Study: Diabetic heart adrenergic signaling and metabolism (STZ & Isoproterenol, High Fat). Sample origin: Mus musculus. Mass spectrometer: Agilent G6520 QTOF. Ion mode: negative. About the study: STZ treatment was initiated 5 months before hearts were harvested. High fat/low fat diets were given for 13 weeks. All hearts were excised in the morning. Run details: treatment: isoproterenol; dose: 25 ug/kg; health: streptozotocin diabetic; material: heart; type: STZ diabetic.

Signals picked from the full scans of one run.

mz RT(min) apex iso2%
407.139 8.05 1.2e3 -
862.538 8.05 1.0e3 -
897.561 8.05 9.0e2 -
867.551 8.05 9.0e2 -
514.264 8.07 1.8e3 -
600.473 8.07 1.5e3 -
479.154 8.07 1.3e3 -
170.072 8.07 1.1e3 -
845.644 8.07 9.7e2 -
145.080 8.07 9.6e2 -
777.520 8.07 9.0e2 -
93.028 8.09 1.6e3 -
600.213 8.10 1.2e3 -
386.904 8.10 9.9e2 -
206.038 8.10 9.8e2 -
1015.525 8.12 8.7e2 -
888.503 8.12 8.3e2 -
183.952 8.14 3.9e3 -
330.947 8.14 1.4e3 -
331.249 8.14 1.0e3 -
622.517 8.15 1.1e3 -
285.089 8.17 2.4e3 -
562.496 8.19 2.4e3 -
599.210 8.19 2.1e3 -
329.224 8.19 1.7e3 -
599.477 8.19 1.6e3 -
477.936 8.19 9.3e2 -
759.489 8.19 9.0e2 -
130.075 8.19 8.5e2 -
328.947 8.20 2.8e3 -
858.961 8.20 8.8e2 -
285.091 8.22 1.9e3 -
475.939 8.22 1.8e3 -
163.990 8.24 3.7e3 -
711.959 8.24 1.9e3 -
580.947 8.24 1.8e3 -
1104.560 8.24 1.7e3 -
310.980 8.24 1.3e3 -
292.972 8.24 1.2e3 -
237.079 8.25 3.5e3 -
